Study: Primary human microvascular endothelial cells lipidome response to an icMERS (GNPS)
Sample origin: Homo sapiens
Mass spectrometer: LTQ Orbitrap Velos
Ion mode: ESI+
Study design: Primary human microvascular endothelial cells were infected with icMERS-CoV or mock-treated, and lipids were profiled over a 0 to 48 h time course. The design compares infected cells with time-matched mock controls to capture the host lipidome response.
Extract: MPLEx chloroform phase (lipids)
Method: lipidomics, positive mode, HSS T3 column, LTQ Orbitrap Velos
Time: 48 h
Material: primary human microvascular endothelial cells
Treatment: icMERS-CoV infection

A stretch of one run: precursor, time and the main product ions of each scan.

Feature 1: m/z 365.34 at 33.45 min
347.378:100 329.408:15 309.304:14 319.346:14 253.269:14 281.238:14 239.203:12 225.202:12 267.299:12 211.165:11 295.360:11 307.317:10 137.087:8 197.138:8

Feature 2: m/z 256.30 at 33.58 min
239.169:100 221.179:63 238.153:32 196.170:21 201.069:14 137.112:10 111.139:8 142.136:6 123.158:5 183.207:5 179.172:4 126.090:4 215.146:4 138.124:4

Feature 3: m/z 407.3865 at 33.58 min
123.117:100 109.101:91 95.085:52 137.132:39 151.148:30 111.117:29 97.101:24 121.101:21 149.132:16 165.164:16 365.377:15 135.117:14 389.389:13 349.347:11

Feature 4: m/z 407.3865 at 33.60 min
389.356:100 295.184:21 349.431:17 123.073:17 371.359:13 151.126:11 109.096:10 165.175:8 351.328:8 137.093:6 179.152:6 95.129:5 191.185:4 277.235:4

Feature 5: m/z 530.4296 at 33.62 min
474.335:100 512.438:89 292.201:52 513.456:44 473.548:18 447.470:14 456.365:12 418.232:7 209.090:7 293.126:6 485.331:6 495.475:5

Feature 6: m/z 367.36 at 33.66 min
349.342:100 331.367:23 311.235:23 309.298:14 339.226:12 123.090:12 137.089:11 283.176:8 191.221:8 109.088:7 111.079:6 255.168:6 149.168:5 291.344:5

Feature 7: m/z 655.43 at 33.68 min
638.386:100 637.560:51 599.348:18 543.549:17 529.468:13 597.665:8 523.483:5 595.366:5 255.292:5 371.311:5 449.422:5 619.590:4 579.427:4 623.432:4

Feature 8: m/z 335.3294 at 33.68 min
123.117:100 109.101:99 95.085:65 125.096:56 149.132:54 167.143:53 137.133:51 97.101:50 111.117:50 121.101:44 191.179:42 107.085:34 151.148:33 163.148:28

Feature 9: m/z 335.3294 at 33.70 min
317.303:100 191.158:22 123.159:21 167.068:21 165.203:13 109.078:13 111.144:12 233.277:12 149.095:12 277.345:10 209.132:10 125.155:10 121.154:8 163.154:8

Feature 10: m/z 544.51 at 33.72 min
432.393:100 405.379:43 488.318:14 433.386:10 431.358:9 489.322:9 526.476:9 527.470:6 140.084:5 406.384:4 487.235:4 293.260:4 501.444:3

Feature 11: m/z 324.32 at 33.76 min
307.258:100 282.257:77 306.240:53 279.163:48 289.290:46 240.253:19 268.208:18 226.228:16 254.223:15 123.118:13 212.095:12 198.225:12 288.349:8 265.240:8

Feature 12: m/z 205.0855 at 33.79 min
149.009:100 187.206:10 135.151:9 121.158:6

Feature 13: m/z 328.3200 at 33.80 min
328.321:100 298.310:71 280.299:5 270.316:3 310.310:3 285.298:2 284.330:2

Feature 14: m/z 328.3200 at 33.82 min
298.342:100 311.348:40 310.377:21 300.373:9 268.313:5 282.332:3

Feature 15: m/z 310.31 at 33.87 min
240.231:100 226.226:90 254.237:85 212.234:77 198.199:49 292.285:43 184.171:35 268.323:26 170.174:21 293.276:20 156.132:8 142.174:8 275.304:8 111.147:8

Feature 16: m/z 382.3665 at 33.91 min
354.373:100 382.369:33 323.331:30 322.346:10 282.315:9 364.353:6 336.362:4 116.070:4 95.085:3 109.101:3 312.326:2 340.357:2 352.357:2

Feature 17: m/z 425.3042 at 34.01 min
369.249:100 407.418:85 299.196:17 341.395:16 406.449:13 397.470:12 365.361:10 313.234:10 408.433:9 267.256:8 367.388:7 389.408:6 219.209:6 323.355:6

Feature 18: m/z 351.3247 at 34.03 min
137.132:100 109.101:79 123.117:75 183.138:67 333.315:65 351.322:61 95.085:60 151.148:42 111.117:34 97.101:34 179.179:28 113.059:28 165.127:28 165.164:28

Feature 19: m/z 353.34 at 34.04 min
353.337:100 109.101:51 149.132:36 123.117:30 111.117:28 97.101:24 151.148:21 125.096:21 95.085:21 191.180:18 335.332:17 317.320:17 137.133:15 125.132:11

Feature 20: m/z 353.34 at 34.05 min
335.332:100 317.308:46 336.347:43 191.218:29 149.177:24 109.114:17 123.130:17 125.123:13 111.071:12 151.139:10 167.167:10 233.281:8 137.130:8 97.107:7

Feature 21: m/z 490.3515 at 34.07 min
473.343:100 472.673:49 455.388:19 329.171:14 471.917:8 434.278:6 151.131:6 454.421:4 378.341:4 432.440:3 430.440:3 433.350:2 431.501:2

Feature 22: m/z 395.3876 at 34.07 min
109.101:100 123.117:89 151.148:52 97.101:52 111.117:50 95.085:48 137.132:46 149.132:27 165.164:23 191.179:19 121.101:18 135.117:17 127.112:14 125.132:14

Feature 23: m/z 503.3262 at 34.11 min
447.259:100 486.403:77 391.248:9 403.301:3 487.413:3 459.308:2 390.338:2

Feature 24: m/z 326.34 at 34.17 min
267.270:100 284.280:42 228.282:23 256.196:18 290.310:16 258.261:11 249.284:9 111.145:7 151.200:6 268.268:6 257.267:5 123.114:5 95.128:4 294.206:4

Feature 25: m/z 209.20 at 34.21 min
191.037:100 149.042:77 167.005:44 139.073:8 182.211:8 163.194:5 121.002:2 153.148:2

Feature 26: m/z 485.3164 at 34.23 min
429.288:100 345.201:24 359.246:20 467.423:8 251.145:4 265.143:3 466.522:2

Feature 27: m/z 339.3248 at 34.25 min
321.296:100 303.292:25 283.322:13 322.231:8 123.158:6 225.269:6 293.237:5 135.131:5 121.115:5 109.146:5 125.114:4 269.207:4 279.158:4 137.132:4

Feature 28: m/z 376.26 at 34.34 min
207.087:100 358.243:85 208.092:78 264.142:75 359.280:46 293.173:45 263.152:42 320.186:31 319.359:16 302.239:15 123.093:15 157.140:12 151.193:12 341.338:11

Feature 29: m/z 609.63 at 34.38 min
553.306:100 439.203:36 495.266:34 283.263:31 591.360:31 497.240:29 255.231:25 535.295:23 227.201:22 479.231:15 133.086:14 284.268:13 551.325:13 340.001:10

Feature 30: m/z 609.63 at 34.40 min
312.352:100 553.375:29 591.542:17 355.077:14 592.527:14 298.325:12 597.914:10 554.410:8 551.424:7 549.547:5 283.217:5 255.256:4 535.395:4 497.403:3

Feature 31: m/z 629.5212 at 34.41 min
629.522:100 517.397:41 431.336:21 543.461:9 475.399:7 461.334:3 487.400:3 614.499:2 363.274:2 557.477:1 500.408:1 364.282:1 556.470:1 388.282:1

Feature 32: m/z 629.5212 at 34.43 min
517.461:100 431.366:20 543.522:14 487.481:8 461.404:5 518.433:4 364.334:4 475.442:3

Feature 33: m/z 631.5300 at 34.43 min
631.532:100 518.403:23 519.406:12 476.405:8 432.340:5 475.399:4 477.409:2 431.337:2 517.398:2 544.466:2 433.343:2 615.507:1 363.274:1 545.468:1

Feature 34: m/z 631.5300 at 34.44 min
518.500:100 519.371:50 517.739:17 476.457:13 432.400:8 475.436:7 544.498:7 477.428:5 431.400:3 488.443:3 615.559:3 433.426:3 545.506:3 364.346:2

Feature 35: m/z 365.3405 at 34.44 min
113.060:100 123.117:83 109.101:81 137.132:73 365.341:72 151.148:59 95.085:48 155.107:44 137.096:36 347.330:35 97.101:33 123.080:32 165.164:32 151.112:28

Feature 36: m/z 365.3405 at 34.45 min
347.349:100 319.318:30 281.221:26 225.163:22 239.153:21 253.180:18 267.166:17 295.341:16 309.350:15 211.148:14 329.326:14 197.164:14 169.099:13 291.286:12

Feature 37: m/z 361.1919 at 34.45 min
305.130:100 249.068:60 361.193:52

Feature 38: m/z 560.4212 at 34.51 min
473.294:100 542.506:100 543.450:72 504.341:47 541.482:33 503.289:22 476.491:21 515.466:21 525.337:17 502.451:15 417.217:11 551.917:10 514.455:9 441.382:8

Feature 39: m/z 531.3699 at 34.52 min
514.427:100 473.306:78 476.309:65 515.343:33 513.530:22 475.552:19 487.363:13 474.426:12 458.439:11 420.371:7 496.549:6 497.291:5 460.364:5 472.489:5

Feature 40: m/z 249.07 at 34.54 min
231.215:100 123.133:32 193.147:23 151.167:18 191.240:18 175.199:12 137.107:12 163.135:10 207.226:10 149.170:9 95.052:9 189.231:9 150.163:8 161.205:7

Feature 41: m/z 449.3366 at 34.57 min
431.361:100 123.096:11 413.415:11 419.465:9 391.448:7 389.323:7 151.124:6 371.293:6 109.093:6 403.424:5 432.375:5 375.335:4 165.195:4 179.168:4

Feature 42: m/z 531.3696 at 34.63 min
475.296:100 513.400:98 486.351:9 419.241:8 474.367:8 514.440:8 496.333:7 487.441:7 471.431:6 459.788:6 485.652:6 457.427:6 417.205:5 489.458:5

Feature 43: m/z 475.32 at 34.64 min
419.272:100 418.364:64 363.282:10 417.434:9 362.265:7 457.470:3

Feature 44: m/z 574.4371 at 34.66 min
556.552:100 516.416:54 555.633:34 557.509:30 515.568:26 518.337:26 529.435:23 462.434:21 461.486:20 539.499:20 473.380:18 517.404:15 519.074:13 542.547:9

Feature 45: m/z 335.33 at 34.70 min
335.333:100 123.117:11 109.101:9 167.143:8 317.321:6 191.180:6 111.117:5 149.132:5 125.096:5 95.085:5 137.133:4 97.101:4 97.064:4 151.148:3

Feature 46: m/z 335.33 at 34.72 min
317.327:100 167.138:27 123.145:25 109.150:16 233.281:16 149.189:14 125.104:13 85.104:11 111.124:11 137.050:11 151.103:9 277.300:7 121.163:7 251.244:6

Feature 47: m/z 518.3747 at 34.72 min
417.255:100 361.193:66 473.317:50 432.339:13 363.274:3 431.336:3 364.279:3 305.130:2

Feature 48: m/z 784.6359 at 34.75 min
361.192:100 417.255:86 312.326:81 184.073:55 473.317:29 207.998:29 312.361:25 577.515:9 298.310:5 305.130:4 120.966:4 599.501:4 696.394:2 591.068:2

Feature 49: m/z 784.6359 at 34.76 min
473.300:100 312.328:20 417.258:13 473.918:3 361.235:2

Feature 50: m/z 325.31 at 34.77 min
307.300:100 97.101:40 289.289:33 109.101:29 95.085:27 111.117:26 282.315:23 123.117:20 149.133:19 135.117:16 137.133:11 125.132:11 121.101:9 125.096:9

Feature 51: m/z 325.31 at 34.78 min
307.288:100 289.327:37 257.221:28 69.024:19 137.111:11 269.243:10 123.155:9 135.101:8 125.112:7 267.324:7 283.343:7 282.312:7 279.251:6 293.279:5

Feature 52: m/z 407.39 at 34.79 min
123.117:100 109.101:78 95.085:46 137.133:36 151.148:31 365.378:27 111.117:25 349.346:23 97.101:23 389.386:21 165.164:17 149.132:13 121.101:13 99.080:12

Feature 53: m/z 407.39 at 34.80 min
389.430:100 349.356:20 123.086:14 109.109:11 295.116:11 371.440:11 151.163:8 165.156:7 137.125:7 95.120:5 265.294:4 351.323:4 365.398:3 183.045:3

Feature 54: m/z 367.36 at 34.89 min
349.378:100 331.371:26 309.321:14 123.134:13 311.251:12 137.123:12 191.204:10 111.129:9 109.149:8 291.319:7 95.100:7 97.134:7 125.133:6 181.211:6

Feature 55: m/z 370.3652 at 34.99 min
352.386:100 335.354:14 353.392:8 334.404:8 314.236:7 323.369:5 340.331:4 296.342:3 317.303:2

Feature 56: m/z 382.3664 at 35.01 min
354.406:100 364.379:84 323.351:18 365.385:11 322.344:9 324.365:8 340.365:6 284.317:6 298.361:5 270.251:5 346.395:4 347.357:2 326.339:2

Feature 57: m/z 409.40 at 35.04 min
391.375:100 373.437:16 151.132:13 353.340:13 123.125:13 109.105:12 165.165:9 193.169:9 137.133:7 95.120:7 179.194:6 349.375:6 365.416:5 335.359:4

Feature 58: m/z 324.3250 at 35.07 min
279.198:100 282.322:62 306.341:50 268.249:37 240.275:24 212.220:23 254.302:22 307.208:21 111.120:13 83.072:11 86.066:11 184.182:10 266.242:9 113.119:8

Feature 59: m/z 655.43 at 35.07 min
543.402:100 599.314:36 297.170:24 486.726:20 413.981:18 314.984:18 246.206:17 359.884:17 164.848:17 146.909:15

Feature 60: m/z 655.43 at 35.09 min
543.495:100 637.567:71 599.403:61 638.442:35 597.576:25 581.407:21 595.492:14 385.223:13 528.567:11 567.569:11 529.463:10 297.270:10 309.323:9 371.335:9

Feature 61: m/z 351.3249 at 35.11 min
137.133:100 109.101:82 123.117:81 351.323:68 95.085:57 183.138:55 333.315:50 151.148:48 97.101:36 111.117:35 179.179:29 165.164:27 113.060:25 165.127:24

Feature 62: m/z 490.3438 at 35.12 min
378.190:100 378.299:35 377.186:30 472.462:26 109.101:17 484.052:17 470.104:16 410.425:16 183.033:16 111.115:15 125.837:15 421.212:15 319.721:14 124.859:14

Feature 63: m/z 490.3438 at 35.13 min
473.354:100 472.485:56 434.335:37 455.205:25 329.217:11 151.152:10 378.293:9 433.351:8 471.741:6 446.428:5 474.682:3 445.507:3 462.314:3 475.706:3

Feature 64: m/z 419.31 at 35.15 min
363.206:100 127.087:55 293.126:51 275.061:48 401.364:46 362.234:25 85.089:17 279.235:14 261.002:13 113.094:10 148.990:9 167.056:9 141.112:8 307.143:7

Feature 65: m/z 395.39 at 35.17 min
377.372:100 359.417:23 123.097:11 335.401:9 351.381:8 233.233:8 378.418:7 193.207:6 177.214:5 149.189:4 235.294:4 293.255:4 179.222:4 339.380:4

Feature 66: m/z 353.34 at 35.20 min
335.311:100 317.355:30 191.225:12 123.079:12 167.161:11 111.111:8 149.158:8 97.098:8 297.314:7 125.103:7 165.165:7 151.160:7 269.255:7 295.364:6

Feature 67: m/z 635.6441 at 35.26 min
338.344:100 579.343:68 298.271:14 580.370:12 617.572:12 523.301:10 618.631:6 577.444:4 575.528:4 321.372:3 599.579:2

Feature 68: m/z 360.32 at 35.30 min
305.130:100 249.068:46 360.325:45 230.788:2 236.931:2

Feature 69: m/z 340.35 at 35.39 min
323.361:100 305.330:41 322.367:15 304.376:6 242.218:3 284.316:3 227.262:3 312.343:3 255.273:2 214.219:2 199.221:2

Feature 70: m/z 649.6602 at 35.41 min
312.315:100 338.336:34 631.594:8 589.571:8 593.518:5 632.458:5 591.663:3 517.470:3 340.096:2

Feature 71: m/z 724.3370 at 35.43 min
630.579:100 706.558:15 707.508:13 629.603:8 705.665:7 689.594:5 413.374:4 666.488:4 649.874:3 650.699:3 663.724:2 539.428:2 668.640:2 501.392:2

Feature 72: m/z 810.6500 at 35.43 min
184.073:100 207.998:78 603.534:28 227.200:21 625.518:18 120.966:13 338.345:12 361.193:12 417.256:10 553.159:6 489.656:5 657.832:5 121.100:5 520.831:5

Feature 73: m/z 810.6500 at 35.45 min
473.332:100 417.265:17 625.624:11 338.398:10 792.710:4 793.738:4 361.276:3

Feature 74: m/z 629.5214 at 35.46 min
629.523:100 517.397:43 431.337:22 543.461:8 475.400:7 461.335:3 487.399:3 614.499:2 363.274:2 557.476:1 500.406:1 364.282:1

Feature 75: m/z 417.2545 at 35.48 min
361.193:100 305.130:24 417.255:12 249.067:2

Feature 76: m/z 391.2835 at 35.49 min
148.980:100 279.135:83 113.097:29 167.021:20 373.315:14 71.089:13 261.140:12 333.406:2 260.192:2

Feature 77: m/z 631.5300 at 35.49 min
631.530:100 518.401:23 519.403:19 432.339:10 476.403:7 433.342:6 545.469:4 431.336:4 517.397:4 544.464:4 477.406:3 475.398:3 488.403:2 364.278:1

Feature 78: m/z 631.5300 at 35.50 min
518.500:100 519.401:49 517.660:29 432.416:18 544.514:15 431.422:8 545.509:7 488.452:7 476.458:6 433.378:6 462.391:4 489.415:3 364.333:3 365.355:3

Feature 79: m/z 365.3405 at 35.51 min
113.060:100 109.101:94 123.117:83 137.132:63 95.085:59 151.148:49 137.096:36 123.080:33 97.101:30 155.107:26 127.075:25 165.164:25 151.112:25 111.117:22

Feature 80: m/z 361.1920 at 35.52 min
361.193:100 305.130:92 306.134:64 249.068:28 250.071:12

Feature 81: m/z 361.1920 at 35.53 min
306.138:100 305.102:88 344.272:4

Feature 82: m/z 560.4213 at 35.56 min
473.361:100 542.541:83 543.432:43 504.406:25 541.443:21 503.532:20 525.261:15 502.570:13 515.410:12 476.401:12 514.592:9 442.363:8 500.583:8 497.478:7

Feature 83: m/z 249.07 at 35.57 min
231.270:100 193.064:24 189.081:20 109.150:18 127.152:14 179.213:13 203.209:12 213.159:9 175.156:9 137.139:9 173.215:9 221.216:9 191.149:7 133.171:6

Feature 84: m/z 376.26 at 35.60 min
207.153:100 208.125:93 358.283:85 264.218:61 263.250:58 359.278:43 321.100:29 293.251:28 302.240:24 320.202:21 341.223:13 319.264:11 357.428:9 151.144:7

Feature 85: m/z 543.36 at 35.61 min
431.234:100 487.296:34 375.172:21 431.337:18 500.407:6 389.339:6 543.359:5 281.130:3 277.213:3 225.068:3 469.286:2 363.172:2

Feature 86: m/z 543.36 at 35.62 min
487.329:100 431.345:24 500.461:13 525.459:6 475.343:2

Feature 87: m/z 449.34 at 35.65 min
431.416:100 419.509:12 123.106:8 413.423:8 393.271:7 389.446:6 165.175:5 151.141:5 403.480:5 109.084:5 323.314:4 432.358:4 137.168:3 281.223:3

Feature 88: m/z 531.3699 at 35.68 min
513.380:100 475.393:38 514.197:11 471.447:11 486.416:10 495.665:7 401.235:6 457.384:5 279.318:5 474.428:5 405.651:4 459.363:4 429.399:4 419.301:4

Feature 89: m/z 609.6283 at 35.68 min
312.326:100 553.306:93 439.202:50 497.243:44 495.265:38 535.297:35 479.232:33 591.358:30 298.310:28 551.320:11 123.117:10 453.274:8 367.289:7 236.160:7

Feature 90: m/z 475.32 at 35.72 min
419.270:100 418.355:61 363.239:12 417.427:9 362.251:6 457.453:4

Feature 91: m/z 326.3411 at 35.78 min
326.345:100 308.252:13 256.252:7 298.339:4 290.273:3 270.244:2 250.958:1 280.348:1 294.055:1 111.124:1 228.228:1 268.194:1 124.103:1 97.130:1
